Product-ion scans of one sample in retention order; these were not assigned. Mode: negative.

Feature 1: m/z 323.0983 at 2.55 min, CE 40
300.988: 100;
323.099: 54;
78.958: 46;
71.013: 38;
65.939: 30;
73.029: 27;
59.013: 26

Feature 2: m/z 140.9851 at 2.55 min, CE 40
62.392: 100;
122.784: 63;
75.301: 61;
119.950: 60;
64.113: 58;
113.300: 55

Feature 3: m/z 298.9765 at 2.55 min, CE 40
214.139: 100;
298.979: 40;
161.047: 25;
139.002: 24;
273.000: 19;
136.985: 8;
136.005: 8;
86.073: 7;
135.118: 6

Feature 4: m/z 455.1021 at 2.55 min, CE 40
220.142: 100;
112.985: 39;
300.977: 27;
296.126: 23;
55.075: 20;
106.986: 20;
74.042: 18

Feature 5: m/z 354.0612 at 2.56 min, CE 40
300.998: 100;
354.065: 34;
175.117: 22;
80.965: 18;
195.183: 16;
299.225: 16

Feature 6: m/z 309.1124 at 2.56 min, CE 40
309.116: 100;
146.083: 38;
300.970: 18;
301.007: 18;
59.013: 14;
126.949: 10;
274.300: 10;
296.278: 9;
295.864: 9;
119.072: 8;
120.023: 8

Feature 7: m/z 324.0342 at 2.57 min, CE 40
218.820: 100;
218.847: 86;
301.000: 51;
79.090: 33;
116.036: 31;
229.136: 31

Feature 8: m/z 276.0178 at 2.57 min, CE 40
160.841: 100;
186.022: 95;
248.025: 51;
230.012: 27;
232.023: 27;
164.034: 26;
195.880: 21;
83.075: 15;
141.094: 13

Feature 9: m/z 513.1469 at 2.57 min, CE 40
513.153: 100;
300.985: 84;
200.006: 29;
183.920: 28;
113.025: 27;
71.013: 27;
226.821: 26;
96.126: 24;
58.929: 24

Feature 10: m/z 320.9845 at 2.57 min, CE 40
174.956: 100;
115.004: 80;
146.962: 62;
300.999: 50;
252.998: 33;
160.910: 26;
125.038: 22;
297.118: 20

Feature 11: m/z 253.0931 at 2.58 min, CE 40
115.002: 100;
71.013: 31;
136.986: 5

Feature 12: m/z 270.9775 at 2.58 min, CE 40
270.978: 100;
172.977: 52;
202.979: 41;
133.014: 37;
117.019: 35;
115.004: 32;
198.994: 28;
158.989: 28;
201.010: 20;
190.868: 16

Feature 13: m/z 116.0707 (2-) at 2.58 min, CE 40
217.062: 100;
219.781: 17;
94.905: 15;
107.116: 14;
62.382: 14;
175.574: 14;
53.346: 13;
130.094: 12;
130.081: 12;
90.706: 12;
50.530: 11

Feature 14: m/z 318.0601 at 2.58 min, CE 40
300.980: 100;
115.004: 87;
128.036: 62;
221.845: 41;
162.895: 33;
150.914: 33;
87.960: 31

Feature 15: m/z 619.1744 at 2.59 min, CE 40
219.727: 100;
300.986: 38;
62.364: 26;
219.708: 20;
458.034: 19;
92.720: 18;
52.234: 18;
51.502: 16;
71.319: 16;
60.301: 15

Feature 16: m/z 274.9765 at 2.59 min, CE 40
219.267: 100;
139.000: 99;
206.991: 68;
158.952: 60;
115.004: 25;
228.846: 22;
79.088: 20;
124.982: 19;
66.988: 19

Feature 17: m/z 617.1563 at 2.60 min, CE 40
221.616: 100;
221.637: 77;
520.287: 61;
301.012: 54;
265.920: 50;
52.292: 49;
162.294: 47;
61.819: 45;
65.609: 45;
121.282: 45;
173.292: 44;
58.709: 43;
50.353: 41;
62.441: 39

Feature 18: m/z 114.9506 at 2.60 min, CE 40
62.389: 100;
111.691: 76;
67.346: 69;
50.802: 65;
82.856: 57;
51.598: 56;
69.647: 56;
67.657: 54

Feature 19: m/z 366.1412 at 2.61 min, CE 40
366.146: 100;
215.077: 47;
215.029: 45;
301.004: 33;
314.056: 30;
214.982: 29;
59.013: 28;
248.236: 27;
288.973: 25;
102.941: 25;
126.156: 25;
93.023: 23

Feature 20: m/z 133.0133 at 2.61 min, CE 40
62.363: 100;
90.651: 77;
62.948: 74;
71.686: 70

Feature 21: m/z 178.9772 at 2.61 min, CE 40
134.987: 100;
90.997: 39;
178.979: 34;
150.953: 11;
59.013: 9;
92.994: 8;
136.014: 8;
71.013: 7;
89.023: 7;
87.008: 5;
161.047: 4;
75.008: 3

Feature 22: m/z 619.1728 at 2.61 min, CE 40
214.122: 100;
214.148: 45;
300.982: 41;
115.003: 11;
448.730: 10

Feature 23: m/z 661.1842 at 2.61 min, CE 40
220.271: 100;
133.889: 27;
434.512: 25;
504.521: 24

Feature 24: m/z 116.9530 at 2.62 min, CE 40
65.144: 100;
73.029: 89;
89.779: 89;
109.300: 84

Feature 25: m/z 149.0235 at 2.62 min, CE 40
62.395: 100;
95.903: 58;
76.063: 55;
53.249: 48;
50.343: 44

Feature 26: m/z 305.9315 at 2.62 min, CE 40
98.001: 100;
143.047: 87;
300.988: 80;
128.035: 64;
272.092: 41;
160.006: 30;
54.989: 28;
65.035: 28

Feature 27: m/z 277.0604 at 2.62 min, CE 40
115.003: 100;
139.000: 87;
71.013: 31;
117.020: 30

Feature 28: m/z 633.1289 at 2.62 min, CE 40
216.104: 100;
300.983: 32;
289.876: 13;
158.966: 10

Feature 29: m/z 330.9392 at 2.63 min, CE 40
300.983: 100;
136.986: 65;
191.020: 64;
153.020: 60;
168.043: 49;
159.074: 45;
202.062: 43;
130.022: 42;
127.991: 42;
72.899: 42

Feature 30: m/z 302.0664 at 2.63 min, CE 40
217.199: 100;
136.985: 31;
99.925: 28;
142.051: 21

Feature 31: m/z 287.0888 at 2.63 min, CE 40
217.837: 100;
198.970: 67;
241.085: 46;
219.080: 16;
113.064: 15;
76.099: 15;
126.949: 15;
196.232: 14;
212.910: 13;
89.906: 13

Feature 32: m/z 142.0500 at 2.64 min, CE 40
52.455: 100;
62.458: 99;
62.363: 99;
61.251: 86

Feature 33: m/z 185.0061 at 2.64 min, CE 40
117.018: 100;
73.028: 30;
156.999: 14;
57.974: 6;
156.895: 5;
99.008: 5;
131.020: 5;
140.900: 4;
185.005: 4;
159.016: 4

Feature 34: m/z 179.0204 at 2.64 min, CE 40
134.987: 100;
90.997: 40;
179.022: 28;
150.953: 13;
59.013: 10;
136.016: 9;
92.995: 9;
71.013: 7;
89.024: 6;
87.008: 4;
122.960: 4;
161.047: 4

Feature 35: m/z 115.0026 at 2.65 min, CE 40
62.402: 100;
102.595: 60;
79.085: 60;
66.615: 50

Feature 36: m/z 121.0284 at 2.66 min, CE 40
121.028: 100;
92.365: 7;
62.375: 7;
56.066: 6;
101.017: 6

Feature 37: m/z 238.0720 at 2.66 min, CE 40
215.913: 100;
238.071: 51;
180.068: 26;
138.057: 18;
194.083: 16;
193.899: 11;
150.057: 10;
115.921: 10;
120.112: 9

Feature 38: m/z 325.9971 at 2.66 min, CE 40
216.852: 100;
216.827: 33;
300.990: 31;
154.136: 14;
51.023: 11

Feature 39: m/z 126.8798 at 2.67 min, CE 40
62.399: 100;
70.851: 71;
51.732: 65;
55.752: 64

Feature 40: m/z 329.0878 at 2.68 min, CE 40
301.008: 100;
300.967: 49;
61.987: 28;
139.856: 28

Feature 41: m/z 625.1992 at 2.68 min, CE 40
300.997: 100;
243.267: 37;
482.343: 35;
183.817: 32;
465.828: 30

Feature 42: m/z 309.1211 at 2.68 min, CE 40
146.083: 100;
300.981: 70;
217.121: 37;
59.013: 35;
80.022: 27;
81.090: 25

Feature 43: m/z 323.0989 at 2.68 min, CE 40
300.984: 100;
323.100: 88;
78.959: 59;
96.969: 53;
59.013: 50;
227.175: 41;
125.005: 39

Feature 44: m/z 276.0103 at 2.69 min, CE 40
186.022: 100;
248.024: 64;
232.029: 30;
230.013: 26;
102.948: 21;
164.033: 21;
204.033: 15;
181.900: 14;
207.932: 11;
87.925: 11;
184.830: 10;
50.967: 10;
159.898: 9;
62.912: 9

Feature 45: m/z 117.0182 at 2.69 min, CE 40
69.954: 100;
66.675: 96;
111.369: 83;
82.228: 83

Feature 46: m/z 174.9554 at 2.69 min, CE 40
146.960: 100;
118.965: 30;
174.955: 16;
117.018: 9

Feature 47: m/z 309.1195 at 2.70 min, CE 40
146.083: 100;
300.990: 78;
59.013: 49;
71.013: 32

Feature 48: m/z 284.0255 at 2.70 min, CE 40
256.035: 100;
100.040: 62;
142.947: 52;
98.956: 51;
114.951: 50;
152.033: 38;
159.156: 36;
227.229: 34;
82.936: 33;
98.109: 30;
243.843: 30;
52.894: 30

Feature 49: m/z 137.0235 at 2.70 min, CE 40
62.379: 100;
71.598: 82;
52.671: 78

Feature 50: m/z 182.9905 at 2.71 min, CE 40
115.003: 100;
71.013: 41;
168.006: 17;
94.916: 12;
137.021: 11;
124.015: 9;
139.060: 7;
138.907: 7;
116.995: 4;
182.991: 4;
139.040: 3;
154.961: 3

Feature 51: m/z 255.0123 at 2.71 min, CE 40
117.018: 100;
73.028: 30;
186.930: 13;
236.969: 9;
208.937: 7;
104.996: 6;
98.074: 6;
74.044: 5

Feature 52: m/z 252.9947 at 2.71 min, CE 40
115.004: 100;
184.996: 81;
139.002: 81;
157.000: 73;
117.020: 61;
206.993: 47;
96.960: 45;
152.918: 42;
147.833: 36;
71.013: 36;
167.947: 35

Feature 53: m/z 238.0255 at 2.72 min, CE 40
180.066: 100;
219.114: 62;
238.029: 62;
194.083: 48;
219.139: 47;
138.056: 29;
163.041: 27;
195.884: 27;
176.075: 27;
109.975: 26;
98.902: 22;
234.965: 22;
122.061: 21

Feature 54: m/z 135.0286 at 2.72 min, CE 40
62.468: 100;
62.465: 93;
50.228: 49

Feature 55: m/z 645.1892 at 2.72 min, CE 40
217.834: 100;
300.981: 31;
62.376: 19;
172.299: 13;
64.847: 13;
67.068: 13;
58.292: 13

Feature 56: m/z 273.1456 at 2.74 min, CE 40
215.806: 100;
172.978: 38;
136.986: 29;
117.019: 24;
227.069: 20;
133.014: 19;
204.975: 15;
144.983: 10;
92.932: 9;
148.826: 9

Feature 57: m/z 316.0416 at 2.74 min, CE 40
215.753: 100;
301.009: 75;
300.971: 74;
219.848: 63;
180.067: 58;
248.055: 49

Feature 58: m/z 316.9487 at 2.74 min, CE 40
112.985: 100;
215.809: 72;
139.001: 67;
215.756: 50;
180.920: 39;
214.814: 37;
189.051: 37;
198.231: 36;
221.247: 34;
140.921: 33;
66.004: 28

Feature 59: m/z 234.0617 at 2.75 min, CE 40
103.920: 100;
118.051: 81;
101.925: 63;
174.913: 58;
112.872: 57;
76.888: 53

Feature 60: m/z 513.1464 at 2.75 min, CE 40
513.148: 100;
301.002: 31;
113.024: 19;
85.029: 19;
71.013: 18;
59.013: 16;
395.143: 15;
304.007: 14;
459.995: 14;
183.828: 13

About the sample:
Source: Triticum aestivum
Mass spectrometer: Thermo Q Exactive HF-X Orbitrap
Preparation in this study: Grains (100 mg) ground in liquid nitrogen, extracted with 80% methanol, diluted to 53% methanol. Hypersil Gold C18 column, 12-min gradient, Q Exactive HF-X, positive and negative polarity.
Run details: method: negative polarity, C18; strain: Zhoumai 22; extract: 80% methanol; material: grain; chromatography: Reversed phase; Thermo Hypersil GOLD C18 (100 x 2.1mm, 1.9um)
Study: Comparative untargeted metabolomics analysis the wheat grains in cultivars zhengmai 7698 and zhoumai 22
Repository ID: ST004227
